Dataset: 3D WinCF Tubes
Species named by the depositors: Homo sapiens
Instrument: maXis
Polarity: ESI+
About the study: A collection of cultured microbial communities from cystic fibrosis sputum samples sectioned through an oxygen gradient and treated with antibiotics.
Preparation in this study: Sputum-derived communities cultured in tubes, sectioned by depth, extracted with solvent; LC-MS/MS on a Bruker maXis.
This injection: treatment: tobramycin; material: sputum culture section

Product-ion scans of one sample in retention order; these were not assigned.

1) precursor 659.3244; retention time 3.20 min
mz	RelativeIntensity
110.065	0.17
118.045	0.16
126.056	0.33
130.049	0.17
132.100	0.21
157.055	0.16
157.094	0.19
162.082	0.16
168.066	0.17
191.020	0.15
203.063	0.20
213.083	0.15
231.097	1.00
232.100	0.19
242.114	0.18
248.105	0.18
274.092	0.15
288.156	0.17
298.140	0.44
299.135	0.18
316.150	0.43
401.245	0.27
419.120	0.16
462.219	0.16
515.097	0.16
526.296	0.17
607.307	0.15
659.325	0.31

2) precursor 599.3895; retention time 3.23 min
mz	RelativeIntensity
45.953	0.18
84.078	0.16
123.114	0.17
146.133	0.16
151.057	0.17
159.063	0.15
171.076	0.26
184.168	1.00
185.174	0.26
202.112	0.18
216.122	0.78
217.124	0.41
220.172	0.18
235.109	0.17
248.136	0.16
260.114	0.16
283.167	0.16
285.168	0.17
298.196	0.43
299.207	0.20
324.087	0.16
379.195	0.23
380.070	0.18
385.273	0.19
467.337	0.16
467.662	0.15
499.297	0.36
599.387	0.60

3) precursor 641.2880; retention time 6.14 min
mz	RelativeIntensity
89.056	0.10
100.108	0.12
119.082	0.16
123.121	0.10
135.084	0.11
161.100	0.12
225.149	0.26
227.175	0.18
229.099	0.11
230.141	0.10
233.073	0.18
254.103	0.12
263.124	0.11
272.112	0.12
277.023	0.11
294.120	0.11
300.111	0.67
301.116	0.14
321.124	0.11
367.148	1.00
367.651	0.39
368.158	0.11
369.138	0.14
434.180	0.38
434.684	0.38
437.195	0.32
513.178	0.12
546.301	0.10

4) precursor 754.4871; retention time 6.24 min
mz	RelativeIntensity
184.074	0.12
220.979	0.03
229.015	0.03
231.131	0.03
233.030	0.03
234.090	0.03
240.201	0.03
249.177	0.03
277.252	0.03
282.302	0.03
293.115	0.04
343.339	0.03
351.257	0.03
360.802	0.03
369.298	0.03
402.865	0.03
415.204	0.05
433.333	0.03
436.870	0.04
437.195	1.00
438.196	0.33
438.267	0.03
439.202	0.07
542.112	0.03
556.381	0.03
613.037	0.03
633.157	0.04
717.314	0.03

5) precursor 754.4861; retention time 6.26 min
mz	RelativeIntensity
126.050	0.02
139.083	0.02
174.926	0.02
184.072	0.04
207.183	0.02
211.069	0.02
226.953	0.02
311.319	0.02
314.078	0.02
333.655	0.02
337.117	0.02
337.238	0.02
343.130	0.02
350.147	0.02
376.068	0.02
415.281	0.02
432.250	0.02
436.995	0.02
437.195	1.00
437.282	0.04
438.014	0.02
438.198	0.25
439.200	0.10
440.215	0.04
461.870	0.02
537.300	0.02
555.149	0.02
573.919	0.02

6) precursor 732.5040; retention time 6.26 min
mz	RelativeIntensity
117.095	0.07
131.076	0.07
184.074	0.29
185.078	0.07
188.900	0.07
202.104	0.07
214.046	0.08
226.250	0.07
234.185	0.07
265.270	0.07
282.787	0.09
283.281	0.08
300.289	0.08
316.231	0.08
318.301	1.00
318.380	0.07
319.306	0.21
320.306	0.07
344.136	0.07
358.207	0.08
368.767	0.07
410.064	0.07
424.241	0.07
437.194	0.13
538.864	0.07
545.260	0.08
666.319	0.07
694.159	0.07

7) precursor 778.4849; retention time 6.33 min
mz	RelativeIntensity
64.951	0.09
89.063	0.08
184.072	0.20
184.978	0.07
207.077	0.07
257.103	0.09
314.212	0.08
334.269	0.11
364.283	0.31
365.229	0.09
365.287	0.21
367.251	0.10
437.196	1.00
437.263	0.12
438.195	0.33
439.200	0.08
465.894	0.08
480.958	0.09
484.229	0.09
493.379	0.09
574.361	0.08
585.183	0.08
602.144	0.08
618.166	0.07
632.377	0.08
675.148	0.07
706.246	0.08
716.367	0.09

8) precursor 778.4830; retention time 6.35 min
mz	RelativeIntensity
155.007	0.12
184.073	0.19
220.079	0.11
229.087	0.10
277.159	0.11
289.184	0.13
318.299	0.19
351.264	0.13
360.308	0.11
362.200	0.12
363.209	0.15
364.284	0.29
365.340	0.10
366.300	0.10
367.245	0.11
373.186	0.10
376.233	0.11
385.876	0.11
432.230	0.13
436.970	0.13
437.194	1.00
438.197	0.48
453.169	0.29
463.298	0.11
473.044	0.11
531.955	0.12
655.964	0.10
723.221	0.11

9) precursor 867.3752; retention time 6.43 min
mz	RelativeIntensity
82.942	0.15
104.103	0.15
204.968	0.17
227.019	0.19
294.895	0.20
335.218	0.26
336.216	0.15
337.950	0.16
343.999	0.15
389.187	0.15
437.194	0.40
437.240	0.20
453.171	1.00
453.276	0.20
454.173	0.54
455.172	0.18
456.978	0.17
504.292	0.15
542.330	0.29
543.335	0.15
599.504	0.15
601.525	0.22
606.685	0.22
713.487	0.16
771.090	0.22
787.031	0.16
793.054	0.15
826.786	0.16

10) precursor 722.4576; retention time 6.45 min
mz	RelativeIntensity
133.103	0.13
141.062	0.09
184.074	0.28
191.078	0.10
277.004	0.10
308.257	0.09
323.161	0.09
339.270	0.12
343.174	0.09
353.203	0.11
375.023	0.09
407.162	0.14
423.226	0.09
429.794	0.09
437.195	1.00
438.198	0.39
439.201	0.11
440.201	0.09
482.503	0.13
494.267	0.09
577.342	0.10
577.499	0.10
578.531	0.13
579.216	0.09
579.374	0.09
666.483	0.15
689.364	0.09
719.451	0.10

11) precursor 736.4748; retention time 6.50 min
mz	RelativeIntensity
49.017	0.04
171.097	0.04
184.072	0.21
185.080	0.04
246.302	0.04
253.232	0.03
282.349	0.04
286.987	0.03
304.183	0.03
322.272	0.06
357.185	0.04
434.525	0.04
435.894	0.03
436.957	0.03
437.195	1.00
438.197	0.34
438.249	0.04
439.198	0.10
451.207	0.10
452.213	0.04
478.237	0.03
503.020	0.04
547.200	0.04
575.518	0.04
585.365	0.03
650.110	0.03
657.337	0.04
670.297	0.04

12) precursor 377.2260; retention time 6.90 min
mz	RelativeIntensity
93.066	0.10
95.083	0.12
107.048	0.16
121.082	0.14
121.100	0.14
125.004	0.14
135.082	0.12
145.044	0.12
161.096	0.11
174.087	0.11
179.072	0.10
179.104	0.12
180.141	0.10
184.073	1.00
184.112	0.11
185.075	0.19
188.195	0.11
191.103	0.12
198.160	0.17
208.133	0.15
210.183	0.12
233.098	0.11
258.114	0.20
289.694	0.14
291.283	0.12
332.145	0.11
343.025	0.13
377.224	0.15

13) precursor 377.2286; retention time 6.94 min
mz	RelativeIntensity
95.081	0.09
104.998	0.11
107.081	0.17
109.097	0.08
124.999	0.15
129.144	0.10
135.117	0.08
137.130	0.09
158.091	0.08
172.069	0.08
178.120	0.09
178.161	0.07
180.138	0.13
184.073	1.00
185.074	0.11
186.058	0.08
186.921	0.09
198.150	0.08
228.160	0.08
229.159	0.09
254.172	0.12
264.176	0.09
286.146	0.08
308.222	0.07
312.340	0.10
313.266	0.10
336.190	0.08
375.368	0.19

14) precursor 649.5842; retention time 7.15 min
mz	RelativeIntensity
123.116	0.04
143.838	0.04
155.100	0.04
165.100	0.04
178.137	0.04
184.072	0.17
215.178	0.05
216.004	0.04
247.148	0.05
264.270	0.04
286.996	0.04
288.004	0.05
290.091	0.04
314.307	0.15
314.377	0.04
319.219	0.05
320.230	0.04
335.211	0.04
336.287	1.00
336.350	0.04
337.292	0.40
338.311	0.06
350.237	0.05
352.378	0.04
355.220	0.04
364.743	0.05
466.243	0.07
476.317	0.04

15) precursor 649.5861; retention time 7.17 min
mz	RelativeIntensity
144.057	0.04
184.072	0.20
196.087	0.04
264.273	0.04
286.046	0.04
292.194	0.04
306.282	0.05
319.168	0.05
334.138	0.04
335.247	0.05
336.163	0.05
336.227	0.04
336.287	1.00
337.290	0.21
338.207	0.04
338.297	0.05
349.238	0.09
353.189	0.04
353.275	0.05
355.037	0.04
385.392	0.04
463.335	0.04
471.204	0.04
509.354	0.04
528.188	0.04
588.926	0.04
616.458	0.04
646.422	0.04

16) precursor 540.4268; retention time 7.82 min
mz	RelativeIntensity
87.100	0.12
97.098	0.11
101.019	0.12
102.088	0.12
105.118	0.12
113.999	0.14
123.117	0.24
124.120	0.11
183.136	0.11
184.073	0.85
185.074	0.11
243.288	0.11
245.133	0.12
279.710	0.12
283.262	0.48
299.294	0.12
304.159	0.11
340.321	1.00
341.322	0.27
355.313	0.12
355.324	0.11
356.401	0.12
365.180	0.11
366.340	0.21
395.411	0.11
538.345	0.13
538.384	0.12
540.425	0.34

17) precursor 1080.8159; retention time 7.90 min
mz	RelativeIntensity
78.884	0.09
167.040	0.09
175.132	0.09
184.068	0.09
391.307	0.09
464.308	0.08
519.360	0.08
576.566	0.09
577.524	0.10
580.437	0.10
596.621	0.09
620.006	0.09
702.432	0.08
721.475	0.09
723.497	0.13
723.539	0.09
724.506	0.12
738.985	0.08
756.555	0.10
780.539	0.20
781.546	0.19
781.599	0.15
782.564	1.00
783.572	0.86
784.573	0.16
809.546	0.09
810.599	0.08
828.851	0.08

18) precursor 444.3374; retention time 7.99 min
mz	RelativeIntensity
86.098	0.14
98.981	0.13
103.051	0.15
119.085	0.12
122.025	0.11
123.101	0.12
125.101	0.11
130.083	0.11
135.115	0.11
137.083	0.12
146.051	0.20
147.110	0.12
163.040	0.12
167.068	0.11
168.048	0.12
184.073	0.45
210.189	0.12
212.124	0.13
224.128	0.12
226.175	0.11
286.143	0.11
295.978	0.11
305.231	0.11
332.255	0.12
336.165	0.12
342.180	0.11
383.073	0.11
444.337	1.00

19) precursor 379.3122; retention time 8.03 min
mz	RelativeIntensity
70.090	0.02
86.094	0.02
89.061	0.02
93.891	0.03
107.071	0.02
108.073	0.02
110.094	0.02
132.100	0.02
156.078	0.02
169.074	0.02
171.119	0.02
174.080	0.02
179.115	0.02
182.084	0.18
193.156	0.02
195.090	0.07
196.100	0.02
197.112	0.02
209.106	0.04
214.089	0.02
216.104	0.02
236.164	0.02
307.225	0.02
317.920	0.02
331.274	0.02
359.343	0.03
375.810	0.02
379.312	1.00

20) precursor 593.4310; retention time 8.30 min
mz	RelativeIntensity
45.993	0.09
111.112	0.08
135.121	0.08
153.067	0.09
167.029	0.08
184.072	1.00
184.103	0.12
186.075	0.09
188.136	0.09
232.111	0.09
233.200	0.09
236.166	0.08
255.172	0.07
277.219	0.10
283.203	0.08
311.297	0.08
313.268	0.07
335.260	0.10
336.260	0.11
345.183	0.08
351.155	0.08
364.170	0.11
393.216	0.07
409.366	0.11
410.378	0.07
590.430	0.26
591.436	0.11
591.504	0.07

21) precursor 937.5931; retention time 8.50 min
mz	RelativeIntensity
140.065	0.14
184.072	1.00
185.076	0.19
192.096	0.11
257.189	0.12
337.278	0.12
341.307	0.13
349.005	0.12
366.139	0.12
409.367	0.11
440.079	0.13
507.274	0.11
529.385	0.11
605.397	0.12
675.507	0.16
717.493	0.12
780.591	0.11
798.574	0.19
799.547	0.18
800.573	0.25
814.542	0.12
816.581	0.15
818.588	0.13
883.578	0.11
919.580	0.20
919.628	0.14
920.579	0.15
935.584	0.13

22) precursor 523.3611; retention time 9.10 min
mz	RelativeIntensity
86.094	0.16
113.092	0.15
121.098	0.17
123.077	0.15
155.006	0.17
156.020	0.16
184.076	0.39
185.075	0.17
211.092	0.27
212.095	0.20
220.208	0.18
221.135	0.17
236.178	0.15
295.106	0.17
315.277	0.15
360.296	0.15
366.259	0.16
366.331	0.21
379.246	0.15
398.187	0.17
411.384	0.16
465.349	0.17
481.273	0.26
504.515	0.16
521.349	0.27
521.408	0.29
521.470	0.20
523.359	1.00

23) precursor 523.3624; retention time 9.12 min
mz	RelativeIntensity
86.092	0.13
97.100	0.14
103.047	0.14
111.078	0.15
136.059	0.15
148.089	0.13
155.012	0.14
184.070	0.13
211.097	0.13
229.102	0.15
233.155	0.13
237.218	0.13
245.142	0.13
302.200	0.13
352.229	0.15
361.259	0.14
369.378	0.14
378.144	0.17
419.407	0.13
450.398	0.17
479.995	0.17
481.248	0.37
481.275	0.17
491.892	0.14
507.413	0.13
521.343	0.14
521.409	0.13
523.358	1.00

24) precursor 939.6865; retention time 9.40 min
mz	RelativeIntensity
111.038	0.17
115.071	0.18
126.094	0.17
169.132	0.20
185.075	0.16
251.237	0.17
272.161	0.18
277.222	0.14
278.219	0.18
338.282	0.16
376.155	0.14
391.275	0.16
395.312	0.17
395.668	0.23
432.220	0.18
467.398	0.21
507.403	0.26
508.407	0.27
605.468	0.17
627.462	0.22
630.363	0.20
644.496	0.16
645.526	0.17
661.610	0.15
782.583	0.17
882.549	0.16
937.662	0.15
939.691	1.00

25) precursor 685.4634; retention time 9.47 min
mz	RelativeIntensity
95.085	0.08
102.067	0.07
113.094	0.06
117.087	0.06
120.962	0.06
183.147	0.06
188.100	0.07
215.129	0.06
227.132	0.06
228.133	0.06
237.154	0.06
251.231	0.06
275.227	0.07
293.218	0.06
319.223	0.09
339.294	0.12
351.216	0.08
351.254	0.07
353.278	0.06
389.232	0.09
393.232	0.07
496.280	0.07
542.506	0.07
547.369	0.08
547.482	0.10
682.378	0.07
683.447	0.20
685.464	1.00

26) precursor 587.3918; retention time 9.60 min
mz	RelativeIntensity
91.050	0.06
117.084	0.06
120.080	0.05
137.125	0.05
165.159	0.05
179.099	0.06
229.162	0.06
238.254	0.05
249.112	0.10
258.178	0.05
264.118	0.06
275.137	0.05
279.155	0.05
305.142	0.11
305.190	0.05
330.207	0.05
377.236	0.05
392.928	0.05
414.300	0.05
425.395	0.05
526.384	0.05
547.371	0.05
548.368	0.09
572.803	0.05
584.435	0.05
585.438	0.13
585.512	0.07
587.393	1.00

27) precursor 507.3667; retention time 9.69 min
mz	RelativeIntensity
86.092	0.28
98.018	0.18
103.053	0.19
107.081	0.13
109.107	0.18
121.067	0.19
125.096	0.14
131.069	0.13
132.101	0.17
147.110	0.14
149.964	0.15
177.113	0.14
184.079	0.24
195.114	0.15
230.147	0.14
235.141	0.14
251.119	0.16
258.284	0.16
266.160	0.14
303.262	0.14
313.270	0.15
322.208	0.14
326.308	0.13
463.352	0.74
465.356	0.24
505.305	0.13
505.402	0.50
507.367	1.00

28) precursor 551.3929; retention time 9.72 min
mz	RelativeIntensity
83.045	0.14
110.083	0.13
163.038	0.13
165.131	0.12
200.133	0.15
216.133	0.14
224.108	0.13
250.251	0.35
252.268	0.22
264.269	1.00
265.271	0.50
278.284	0.24
279.065	0.13
279.288	0.14
282.278	0.21
283.250	0.14
359.297	0.13
393.311	0.13
396.218	0.14
411.391	0.20
412.381	0.18
423.942	0.13
437.407	0.14
461.669	0.14
535.532	0.14
549.386	0.21
549.444	0.23
551.395	0.45

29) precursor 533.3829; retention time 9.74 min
mz	RelativeIntensity
120.081	0.11
124.109	0.10
139.114	0.10
184.070	0.10
195.100	0.17
198.147	0.09
221.114	0.11
239.161	0.13
254.179	0.10
264.269	0.17
298.106	0.10
298.205	0.09
307.187	0.09
315.164	0.10
322.128	0.11
331.198	0.10
341.144	0.10
376.287	0.13
461.267	0.10
468.382	0.14
469.411	0.11
475.863	0.12
485.284	0.09
489.322	0.18
491.382	0.10
530.521	0.10
531.412	0.20
533.384	1.00

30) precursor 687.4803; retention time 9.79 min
mz	RelativeIntensity
108.846	0.10
125.094	0.09
140.110	0.12
184.071	0.47
215.126	0.11
228.134	0.10
252.268	0.11
261.177	0.09
262.167	0.09
265.258	0.12
289.221	0.09
293.085	0.10
293.209	0.12
293.234	0.08
322.297	0.10
339.292	0.16
349.197	0.13
390.230	0.10
408.234	0.09
417.260	0.09
493.384	0.11
496.391	0.09
548.420	0.09
631.488	0.09
643.295	0.21
670.543	0.10
685.455	0.47
687.482	1.00

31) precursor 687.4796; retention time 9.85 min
mz	RelativeIntensity
121.148	0.09
124.998	0.09
173.123	0.10
183.128	0.09
184.073	0.22
228.135	0.10
250.252	0.09
264.269	0.28
277.222	0.11
282.275	0.10
293.207	0.09
305.230	0.09
310.845	0.09
340.281	0.09
341.301	0.10
342.187	0.09
369.187	0.09
385.208	0.09
408.322	0.09
490.463	0.10
493.458	0.10
507.909	0.10
509.471	0.12
545.382	0.12
648.479	0.09
655.077	0.10
685.448	0.22
687.479	1.00

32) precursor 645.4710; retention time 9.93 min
mz	RelativeIntensity
83.081	0.09
99.074	0.09
118.089	0.10
155.104	0.08
157.082	0.08
160.134	0.12
163.119	0.12
164.919	0.11
168.065	0.10
169.163	0.08
215.133	0.10
227.138	0.08
264.267	0.23
273.195	0.08
279.324	0.12
280.229	0.10
289.160	0.10
291.193	0.16
313.272	0.20
365.263	0.09
391.243	0.16
491.412	0.09
506.338	0.10
515.216	0.08
605.412	0.10
643.454	0.31
643.520	0.08
645.466	1.00

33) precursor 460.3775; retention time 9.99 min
mz	RelativeIntensity
57.061	0.05
87.021	0.06
100.018	0.04
129.047	0.06
147.113	0.05
154.080	0.06
155.007	0.05
169.958	0.05
177.088	0.05
183.093	0.05
188.196	0.05
195.028	0.04
195.117	0.04
232.160	0.04
243.211	0.04
272.201	0.05
328.367	0.04
353.360	0.05
394.345	0.04
418.243	0.05
418.331	0.43
418.796	0.04
419.334	0.30
420.339	0.06
422.347	0.05
444.436	0.05
457.415	0.05
460.377	1.00

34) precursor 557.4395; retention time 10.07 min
mz	RelativeIntensity
95.079	0.15
119.937	0.11
130.058	0.12
154.082	0.15
157.065	0.13
184.073	0.11
201.169	0.13
262.250	0.14
278.239	0.14
282.272	0.14
311.294	0.14
321.181	0.17
342.912	0.15
419.239	0.17
447.794	0.11
468.054	0.13
475.350	0.11
500.491	0.11
513.358	0.12
517.352	0.11
517.408	0.17
534.327	0.13
537.506	0.12
538.516	0.11
554.560	0.16
555.560	0.24
555.687	0.15
557.438	1.00

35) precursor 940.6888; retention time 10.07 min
mz	RelativeIntensity
125.096	0.28
128.141	0.28
155.105	0.25
184.078	0.24
239.197	0.28
263.195	0.27
286.991	0.23
293.204	0.23
357.152	0.31
388.261	0.29
475.333	0.23
507.381	0.25
508.407	0.23
537.336	0.23
539.389	0.23
570.161	0.21
575.514	0.23
578.512	0.26
627.452	0.42
628.523	0.23
657.460	0.21
683.452	0.33
797.537	0.25
808.601	0.24
827.883	0.23
937.682	0.71
938.672	0.41
940.689	1.00

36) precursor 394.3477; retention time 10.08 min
mz	RelativeIntensity
97.011	0.13
126.076	0.15
128.048	0.11
128.107	0.10
135.096	0.13
166.059	0.06
169.086	0.12
182.094	0.10
183.104	0.07
184.072	0.17
184.111	0.12
196.112	0.09
215.129	0.06
238.162	0.09
252.145	0.07
260.076	0.07
265.263	0.06
279.095	0.07
280.218	0.07
301.281	0.07
324.298	0.06
375.342	0.10
378.310	0.10
378.399	0.10
391.243	0.07
391.460	0.08
392.342	0.20
394.346	1.00

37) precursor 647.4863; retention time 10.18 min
mz	RelativeIntensity
95.080	0.08
124.994	0.07
137.093	0.06
155.103	0.06
184.072	0.94
191.067	0.06
233.145	0.07
250.252	0.07
251.209	0.05
252.297	0.06
261.216	0.07
264.269	0.17
265.290	0.06
282.275	0.10
291.197	0.06
293.217	0.10
313.282	0.09
334.207	0.08
335.218	0.17
339.293	0.08
353.255	0.06
383.264	0.06
393.246	0.08
393.253	0.08
644.459	0.11
644.764	0.06
645.467	1.00
647.488	0.90

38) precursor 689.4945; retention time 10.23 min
mz	RelativeIntensity
93.066	0.10
97.098	0.10
121.065	0.09
121.095	0.10
137.097	0.11
154.096	0.09
163.149	0.11
165.090	0.10
184.074	0.26
211.135	0.09
227.128	0.09
233.224	0.09
259.131	0.10
269.179	0.10
316.294	0.10
352.240	0.09
378.202	0.09
436.380	0.11
495.925	0.10
519.369	0.13
549.475	0.10
570.204	0.11
610.676	0.11
686.546	0.19
687.480	0.49
687.564	0.12
687.625	0.11
689.495	1.00

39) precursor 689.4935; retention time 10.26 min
mz	RelativeIntensity
133.116	0.12
135.117	0.13
144.984	0.12
156.142	0.12
159.120	0.23
184.074	0.42
198.060	0.13
214.162	0.13
217.145	0.13
294.328	0.12
305.110	0.13
308.222	0.13
331.219	0.13
341.309	0.15
383.334	0.25
459.275	0.12
527.347	0.14
549.493	0.20
564.403	0.13
608.090	0.14
633.511	0.13
669.225	0.12
686.454	0.20
686.522	0.19
687.480	0.49
687.545	0.15
687.691	0.15
689.495	1.00

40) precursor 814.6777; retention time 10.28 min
mz	RelativeIntensity
104.105	0.03
113.056	0.03
124.999	0.04
183.890	0.03
184.072	1.00
185.075	0.04
207.998	0.09
235.165	0.03
248.261	0.03
250.260	0.03
264.268	0.24
283.283	0.03
293.209	0.03
320.223	0.03
330.213	0.04
445.285	0.04
507.393	0.05
616.597	0.18
617.603	0.05
618.611	0.03
634.609	0.06
635.619	0.04
796.657	0.04
810.595	0.05
811.607	0.17
812.536	0.07
812.603	0.08
812.778	0.04

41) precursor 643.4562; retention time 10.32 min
mz	RelativeIntensity
95.083	0.14
109.099	0.13
111.078	0.13
134.088	0.15
134.104	0.14
149.127	0.13
155.103	0.12
171.105	0.13
175.152	0.14
200.150	0.15
219.215	0.12
231.177	0.21
311.253	0.16
313.273	0.40
314.000	0.15
333.204	0.33
333.241	0.12
337.287	0.13
385.318	0.12
389.228	0.21
391.245	0.18
545.171	0.14
591.507	0.13
629.481	0.15
640.502	0.15
640.627	0.16
641.589	0.13
643.454	1.00

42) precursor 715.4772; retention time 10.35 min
mz	RelativeIntensity
95.079	0.11
119.087	0.11
137.130	0.15
165.085	0.12
184.074	0.90
185.073	0.17
209.115	0.13
241.122	0.12
249.113	0.30
249.149	0.22
282.202	0.12
310.123	0.12
313.272	0.13
318.252	0.11
367.089	0.12
396.289	0.12
430.358	0.11
433.279	0.12
462.245	0.12
467.375	0.16
520.472	0.13
543.363	0.16
545.453	0.11
576.507	0.36
577.518	0.64
578.527	0.28
712.552	0.12
715.473	1.00

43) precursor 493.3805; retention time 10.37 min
mz	RelativeIntensity
132.104	0.06
139.146	0.07
140.101	0.06
177.022	0.07
177.096	0.06
177.144	0.05
184.065	0.05
195.092	0.05
218.001	0.05
223.126	0.05
224.140	0.05
244.101	0.05
253.044	0.10
309.108	0.12
311.108	0.06
339.816	0.06
344.231	0.06
383.184	0.05
405.328	1.00
406.328	0.34
407.320	0.07
433.320	0.53
434.323	0.23
451.336	0.35
452.331	0.12
477.311	0.06
478.498	0.06
493.382	0.12

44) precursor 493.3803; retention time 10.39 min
mz	RelativeIntensity
101.065	0.05
167.142	0.04
171.866	0.04
177.088	0.04
182.083	0.06
209.113	0.04
227.043	0.05
253.041	0.06
271.041	0.05
272.053	0.05
309.110	0.10
355.327	0.04
379.181	0.04
405.328	1.00
406.332	0.20
407.334	0.15
421.229	0.06
433.322	0.73
434.327	0.21
435.328	0.08
436.443	0.04
449.395	0.04
451.335	0.31
452.339	0.15
453.348	0.04
454.339	0.08
478.492	0.08
493.381	0.16

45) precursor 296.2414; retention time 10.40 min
mz	RelativeIntensity
97.102	0.09
112.019	0.33
113.031	0.09
123.044	0.09
126.036	0.07
136.087	0.06
138.023	0.08
153.053	0.04
157.048	0.09
175.091	0.08
198.133	0.08
210.126	0.06
214.113	0.04
221.106	0.07
226.124	0.06
238.104	0.08
254.268	0.05
266.099	0.07
268.146	0.07
283.145	0.07
296.241	1.00

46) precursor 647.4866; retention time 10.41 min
mz	RelativeIntensity
86.092	0.03
150.108	0.02
184.073	0.12
207.057	0.02
262.253	0.07
264.266	0.03
265.265	0.03
313.277	0.03
333.209	0.02
335.221	0.11
391.206	0.03
391.245	0.05
393.262	0.02
419.237	0.05
467.374	0.03
490.367	0.03
533.380	0.03
535.402	0.03
536.404	0.02
537.380	0.06
538.373	0.04
643.301	0.03
644.599	0.03
645.364	0.02
645.472	0.18
645.545	0.04
645.613	0.03
647.487	1.00

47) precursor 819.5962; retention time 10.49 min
mz	RelativeIntensity
97.098	0.06
133.086	0.08
144.074	0.06
151.133	0.05
167.122	0.05
174.944	0.05
184.074	1.00
185.075	0.06
223.128	0.05
261.229	0.05
269.072	0.06
337.274	0.05
349.233	0.05
479.361	0.05
492.321	0.05
533.396	0.06
617.614	0.05
618.604	0.05
633.571	0.10
634.600	0.05
800.586	0.06
815.552	0.09
815.572	0.16
815.589	0.12
816.575	0.21
817.577	0.20
817.675	0.05
819.588	0.26

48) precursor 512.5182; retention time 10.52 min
mz	RelativeIntensity
89.054	0.12
103.053	0.11
127.061	0.12
135.113	0.12
136.110	0.13
147.120	0.14
158.061	0.11
163.152	0.09
181.047	0.14
232.082	0.14
247.239	0.11
253.157	0.12
253.964	0.10
255.230	0.12
256.272	0.12
267.132	0.11
337.275	0.12
340.301	0.19
353.316	0.11
366.348	0.10
372.365	0.12
397.363	0.14
408.841	0.10
457.438	0.14
471.411	0.09
472.367	0.15
510.432	0.10
512.522	1.00

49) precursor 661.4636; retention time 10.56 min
mz	RelativeIntensity
101.065	0.14
133.086	0.12
155.106	0.13
174.156	0.12
185.192	0.14
193.093	0.10
195.097	0.20
195.117	0.11
231.168	0.11
236.915	0.11
264.259	0.10
274.218	0.12
282.279	0.10
314.272	0.12
333.205	0.11
352.244	0.11
356.292	0.11
385.255	0.11
388.195	0.12
403.204	0.11
405.226	0.14
406.229	0.16
551.315	0.10
616.482	0.11
643.458	0.11
659.486	0.18
659.568	0.11
661.464	1.00

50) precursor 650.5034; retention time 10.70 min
mz	RelativeIntensity
121.098	0.15
125.078	0.17
130.094	0.15
133.061	0.14
159.119	0.15
184.073	0.32
193.120	0.16
264.266	0.25
275.208	0.19
275.272	0.14
283.287	0.16
293.211	0.43
309.209	0.17
313.274	0.20
314.278	0.13
336.242	0.13
336.296	0.14
337.271	0.18
339.296	0.25
351.252	0.30
367.247	0.27
631.476	0.15
647.391	0.21
647.478	1.00
647.553	0.23
647.625	0.24
648.479	0.49
650.500	0.46

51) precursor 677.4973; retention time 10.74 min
mz	RelativeIntensity
85.095	0.14
101.071	0.10
115.084	0.11
214.144	0.10
227.132	0.12
250.173	0.10
257.215	0.11
264.270	0.10
335.215	0.11
336.226	0.10
337.216	0.12
339.289	0.11
341.221	0.10
369.367	0.12
371.984	0.11
465.430	0.10
534.507	0.11
536.503	0.13
537.493	0.11
642.626	0.10
666.370	0.10
673.503	0.16
673.598	0.10
674.505	0.80
674.567	0.13
674.656	0.15
675.517	1.00
677.503	0.38
